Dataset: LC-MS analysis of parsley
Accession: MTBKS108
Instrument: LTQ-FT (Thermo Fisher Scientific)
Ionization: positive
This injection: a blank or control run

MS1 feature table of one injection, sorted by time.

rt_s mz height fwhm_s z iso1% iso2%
5016 376.2870 4.2e3 17 - - -
5018 691.0995 1.4e4 46 - - -
5018 665.4599 6.0e3 63 - - -
5018 394.9244 5.3e3 49 - - -
5018 460.7437 4.6e3 34 - - -
5020 325.2556 4.2e3 78 - - -
5020 198.1843 4.1e3 28 - - -
5024 789.8231 9.1e3 46 - - -
5026 552.8948 1.6e4 11 - - -
5026 691.1119 1.4e4 9 - - -
5026 502.6327 1.0e4 11 - - -
5026 342.2538 6.4e3 15 - - -
5026 685.4353 6.2e3 55 - - -
5028 323.2400 5.9e3 44 - - -
5028 382.2459 5.0e3 15 - - -
5028 476.3003 4.8e3 103 - - -
5030 691.0773 1.3e4 15 - - -
5030 1382.1273 7.9e3 36 - - -
5033 614.2919 1.5e4 13 - - -
5033 552.8615 1.3e4 15 - - -
5033 789.7992 7.6e3 15 - - -
5033 376.2878 6.8e3 23 - - -
5033 921.4256 5.1e3 15 - - -
5037 691.0891 1.6e4 44 - - -
5037 552.8759 1.5e4 55 - - -
5037 253.0859 1.5e4 40 - - -
5037 394.9142 7.5e3 19 - - -
5037 460.7333 6.5e3 89 - - -
5037 342.2537 6.2e3 17 - - -
5041 345.2819 5.4e3 13 - - -
5043 691.1152 1.1e4 17 - - -
5043 343.2660 6.2e3 25 - - -
5045 614.3293 1.3e4 19 - - -
5045 492.3235 4.3e3 36 - - -
5049 787.5812 4.0e3 55 - - -
5052 1105.7354 7.2e3 40 - - -
5052 394.9187 6.5e3 53 - - -
5052 345.2815 4.5e3 13 - - -
5054 691.1002 1.6e4 34 - - -
5054 1382.1500 9.0e3 40 - - -
5054 394.9236 7.3e3 15 - - -
5054 368.5958 5.3e3 23 - - -
5054 425.3022 5.1e3 23 - - -
5054 376.2874 4.3e3 9 - - -
5056 394.9045 4.4e3 17 - - -
5056 312.3623 4.2e3 19 - - -
5058 552.8790 1.6e4 45 - - -
5058 343.2661 9.4e3 28 - - -
5058 271.1875 4.2e3 32 - - -
5062 614.2910 1.6e4 15 - - -
5062 691.0773 1.3e4 23 - - -
5062 359.2610 6.4e3 87 - - -
5062 691.0604 5.8e3 17 - - -
5062 394.9009 4.5e3 17 - - -
5064 460.7373 6.3e3 53 - - -
5064 368.5912 6.3e3 53 - - -
5069 460.7239 4.8e3 15 - - -
5071 253.0859 1.3e4 26 1 21 -
5071 342.2538 5.2e3 34 - - -
5073 691.1170 8.0e3 26 - - -
5075 502.6262 1.3e4 40 - - -
5075 394.9250 7.1e3 49 - - -
5075 368.5946 5.8e3 66 - - -
5075 425.3005 5.8e3 53 - - -
5077 328.2746 6.8e3 9 - - -
5079 324.2069 1.0e4 59 - - -
5079 1122.0582 4.2e3 21 - - -
5079 271.1878 4.2e3 23 - - -
5081 425.2903 5.8e3 89 - - -
5084 552.8896 1.7e4 40 - - -
5084 552.9025 8.0e3 17 - - -
5086 614.3342 8.4e3 13 - - -
5086 323.2399 6.4e3 41 - - -
5086 1348.9181 5.7e3 38 - - -
5088 691.0851 1.2e4 21 - - -
5088 789.8095 7.6e3 17 - - -
5088 394.9085 5.7e3 45 - - -
5088 345.2819 4.9e3 23 - - -
5090 328.2746 7.5e3 15 - - -
5090 789.8480 5.0e3 38 - - -
5090 691.1264 4.9e3 26 - - -
5092 425.2947 5.1e3 43 - - -
5094 691.0939 1.5e4 9 - - -
5094 552.8760 1.3e4 17 - - -
5096 552.8820 1.7e4 40 - - -
5096 343.2662 8.1e3 19 - - -
5096 198.1850 5.6e3 55 - - -
5098 1105.7424 8.0e3 21 - - -
5098 1382.1465 7.8e3 13 - - -
5098 475.2971 7.0e3 23 - - -
5098 921.4504 5.6e3 21 - - -
5098 342.2538 5.1e3 21 - - -
5101 502.6305 1.1e4 21 - - -
5101 789.8299 8.8e3 13 - - -
5101 460.7445 6.2e3 15 - - -
5103 253.0858 1.3e4 19 - - -
5105 552.8959 1.2e4 11 - - -
5105 324.2069 1.2e4 23 1 27 -
5105 368.5976 5.8e3 15 - - -
5107 552.9004 1.1e4 9 - - -
5107 328.2746 8.4e3 34 - - -
5107 502.6379 7.4e3 32 - - -
5111 198.1849 5.4e3 53 - - -
5113 552.8716 1.7e4 13 - - -
5113 691.0853 1.5e4 17 - - -
5113 502.6167 1.1e4 34 - - -
5113 789.8081 8.9e3 13 - - -
5113 1105.7146 6.8e3 17 - - -
5113 345.2817 6.1e3 36 - - -
5113 359.2608 5.4e3 28 - - -
5113 460.7267 4.8e3 41 - - -
5113 271.1879 4.3e3 30 - - -
5118 789.7963 8.1e3 32 - - -
5120 324.2069 8.5e3 13 - - -
5120 323.2399 6.2e3 21 - - -
5122 1105.6839 7.2e3 34 - - -
5122 325.2555 4.5e3 38 - - -
5126 614.2811 1.7e4 30 - - -
5126 552.8545 1.5e4 34 - - -
5126 691.0631 1.4e4 26 - - -
5126 512.2724 9.9e3 45 - - -
5126 425.2727 4.7e3 28 - - -
5128 502.6026 1.0e4 28 - - -
5128 394.2561 5.2e3 45 - - -
5131 552.8616 1.6e4 40 - - -
5131 394.9130 5.1e3 13 - - -
5133 324.2068 8.8e3 11 - - -
5135 502.5964 1.0e4 34 - - -
5135 1348.9182 6.5e3 34 - - -
5135 394.9018 5.9e3 28 - - -
5135 425.2790 5.2e3 43 - - -
5135 368.5760 4.9e3 30 - - -
5139 691.0729 1.6e4 38 - - -
5139 1382.0853 7.8e3 26 - - -
5139 460.7179 6.2e3 34 - - -
5139 368.5798 4.6e3 45 - - -
5141 789.7841 8.5e3 23 - - -
5141 328.2745 7.7e3 28 1 25 -
5141 394.8959 6.2e3 34 - - -
5141 359.2610 5.6e3 32 - - -
5141 345.2816 5.2e3 17 - - -
5145 324.2069 9.8e3 21 1 29 -
5148 691.0851 1.6e4 11 - - -
5148 343.2661 6.7e3 36 - - -
5148 921.4394 6.6e3 19 - - -
5148 368.5827 6.3e3 49 - - -
5150 460.7247 5.4e3 28 - - -
5152 691.0990 1.7e4 15 - - -
5152 502.6254 1.3e4 11 - - -
5152 789.8269 1.1e4 17 - - -
5152 394.9191 8.6e3 15 - - -
5152 1105.7279 8.1e3 19 - - -
5154 691.1077 1.5e4 11 - - -
5154 552.9001 6.6e3 15 - - -
5154 342.2536 6.1e3 28 - - -
5156 253.0858 1.2e4 19 1 25 -
5156 1382.1185 8.4e3 56 - - -
5158 343.2662 7.1e3 30 - - -
5158 682.4864 5.6e3 49 - - -
5160 479.8512 6.0e3 628 - - -
5160 271.1877 4.3e3 26 - - -
5160 425.2838 4.2e3 53 - - -
5162 324.2069 9.7e3 15 - - -
5165 512.2726 5.3e3 32 - - -
5167 394.9131 8.6e3 43 - - -
5167 368.5865 6.7e3 56 - - -
5169 253.0859 1.4e4 23 - - -
5169 345.2818 5.9e3 26 - - -
5171 323.2399 5.0e3 13 - - -
5171 325.2554 4.4e3 30 - - -
5175 425.2893 6.1e3 90 - - -
5177 1105.7293 7.2e3 15 - - -
5177 921.4496 6.4e3 19 - - -
5177 376.2874 4.1e3 36 - - -
5179 502.6162 1.1e4 43 - - -
5179 1382.1409 8.6e3 15 - - -
5179 552.8890 6.0e3 15 - - -
5179 342.2539 5.4e3 36 - - -
5182 454.4617 9.2e3 21 - - -
5182 394.9083 6.6e3 9 - - -
5182 1343.8861 6.5e3 43 - - -
5184 552.8486 7.4e3 11 - - -
5184 394.8983 4.5e3 26 - - -
5184 502.5926 4.5e3 13 - - -
5184 329.2868 4.4e3 47 - - -
5188 709.5146 8.4e3 70 - - -
5190 691.0821 1.7e4 21 - - -
5190 502.6095 1.3e4 9 - - -
5190 789.8055 9.9e3 62 - - -
5190 394.9087 6.9e3 24 - - -
5190 460.7263 6.1e3 30 - - -
5192 1105.7088 7.3e3 62 - - -
5192 1348.9179 6.5e3 34 - - -
5192 1122.0530 4.2e3 15 - - -
5195 614.3235 1.4e4 26 - - -
5195 450.5054 5.4e3 737 - - -
5197 425.2981 5.1e3 34 - - -
5199 324.2069 1.1e4 60 1 25 -
5201 359.2609 5.0e3 92 - - -
5201 691.0568 4.1e3 21 - - -
